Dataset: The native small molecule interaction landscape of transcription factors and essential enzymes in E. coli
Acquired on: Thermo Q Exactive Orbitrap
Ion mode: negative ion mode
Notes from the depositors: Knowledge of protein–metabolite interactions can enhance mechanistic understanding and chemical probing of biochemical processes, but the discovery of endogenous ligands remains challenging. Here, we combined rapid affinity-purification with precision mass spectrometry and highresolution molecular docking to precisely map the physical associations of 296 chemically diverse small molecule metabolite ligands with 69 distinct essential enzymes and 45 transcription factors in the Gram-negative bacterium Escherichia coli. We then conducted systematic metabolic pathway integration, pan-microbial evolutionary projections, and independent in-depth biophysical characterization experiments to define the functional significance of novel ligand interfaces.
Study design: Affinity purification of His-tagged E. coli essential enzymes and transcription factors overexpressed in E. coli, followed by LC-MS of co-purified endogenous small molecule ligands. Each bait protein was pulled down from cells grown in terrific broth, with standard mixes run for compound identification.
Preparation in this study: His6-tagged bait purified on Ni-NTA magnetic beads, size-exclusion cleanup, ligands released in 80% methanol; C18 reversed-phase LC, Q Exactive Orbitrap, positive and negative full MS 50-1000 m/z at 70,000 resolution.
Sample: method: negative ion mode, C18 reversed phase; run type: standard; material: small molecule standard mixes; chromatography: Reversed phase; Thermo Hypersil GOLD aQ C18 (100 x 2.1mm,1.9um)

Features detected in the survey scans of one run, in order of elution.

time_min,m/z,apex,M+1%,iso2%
6.63,440.888,4.0e4,-,-
6.63,479.192,3.9e4,-,-
6.63,473.238,3.7e4,-,-
6.65,417.223,9.9e4,-,-
6.65,367.321,9.6e4,-,-
6.65,391.288,9.5e4,-,-
6.65,491.371,6.8e4,-,-
6.65,318.163,4.1e4,-,-
6.65,205.598,3.6e4,-,-
6.65,301.202,3.2e4,-,-
6.66,416.324,1.1e5,-,-
6.66,511.400,4.7e4,-,-
6.66,271.155,3.5e4,-,-
6.66,371.280,3.5e4,-,-
6.68,369.337,5.8e4,-,-
6.68,373.294,5.0e4,-,-
6.68,419.227,4.0e4,-,-
6.68,229.180,3.8e4,-,-
6.68,581.477,3.5e4,-,-
6.68,178.948,3.4e4,-,-
6.68,383.207,3.0e4,-,-
6.70,415.322,1.1e5,-,-
6.70,368.889,4.4e4,-,-
6.70,437.239,4.1e4,-,-
6.70,497.457,3.7e4,-,-
6.70,457.241,3.7e4,-,-
6.70,325.164,3.6e4,-,-
6.70,173.044,3.4e4,-,-
6.70,441.357,3.3e4,-,-
6.70,283.024,2.8e4,-,-
6.72,495.442,9.2e4,41,-
6.72,565.321,4.0e4,-,-
6.72,344.935,3.8e4,-,-
6.73,300.901,4.6e4,-,-
6.73,450.882,3.9e4,-,-
6.73,429.249,3.1e4,-,-
6.75,290.964,5.3e4,-,-
6.75,369.283,3.3e4,-,-
6.75,623.488,3.1e4,-,-
6.77,255.342,5.0e4,-,-
6.77,385.259,3.3e4,-,-
6.77,214.948,3.2e4,-,-
6.77,377.051,3.1e4,-,-
6.77,518.869,3.0e4,-,-
6.78,223.028,5.1e4,-,-
6.78,433.331,4.9e4,-,-
6.78,407.228,4.0e4,-,-
6.78,487.290,4.0e4,-,-
6.78,167.070,3.3e4,-,-
6.80,529.265,3.8e4,-,-
6.82,312.299,3.9e4,-,-
6.82,287.186,3.1e4,-,-
6.82,307.264,3.0e4,-,-
6.84,523.472,9.3e4,-,-
6.84,567.462,8.2e4,-,-
6.84,497.277,6.9e4,-,-
6.84,350.923,5.3e4,-,-
6.84,299.222,4.2e4,-,-
6.84,329.233,3.7e4,-,-
6.84,287.149,3.3e4,-,-
6.85,162.967,3.4e4,-,-
6.85,532.885,3.4e4,-,-
6.85,253.145,2.9e4,-,-
6.87,436.299,3.4e4,-,-
6.89,281.138,4.2e4,-,-
6.89,475.217,4.0e4,-,-
6.89,323.295,3.2e4,-,-
6.90,482.304,1.2e5,-,-
6.90,463.308,6.7e4,-,-
6.90,537.452,6.6e4,-,-
6.90,507.441,6.1e4,-,-
6.90,578.867,4.0e4,-,-
6.90,491.249,3.6e4,-,-
6.90,582.880,3.5e4,-,-
6.92,467.446,1.1e5,-,-
6.92,514.892,5.5e4,-,-
6.92,588.897,5.3e4,-,-
6.92,492.914,4.6e4,-,-
6.92,464.897,4.0e4,-,-
6.92,393.298,3.6e4,-,-
6.92,245.139,2.9e4,-,-
6.94,308.916,5.2e4,-,-
6.94,358.951,5.0e4,-,-
6.94,448.920,3.1e4,-,-
6.95,595.493,4.7e4,-,-
6.95,442.892,4.4e4,-,-
6.95,170.943,4.2e4,-,-
6.95,361.223,3.6e4,-,-
6.95,383.207,3.2e4,-,-
6.97,433.316,9.4e4,-,-
6.97,186.973,8.9e4,-,-
6.97,374.189,4.8e4,-,-
6.97,525.451,3.7e4,-,-
6.97,325.165,3.7e4,-,-
6.97,283.024,3.6e4,-,-
6.99,543.283,7.0e4,-,-
6.99,407.280,5.4e4,-,-
6.99,468.449,4.6e4,-,-
7.00,613.171,1.1e5,-,-
7.00,383.189,1.0e5,-,-
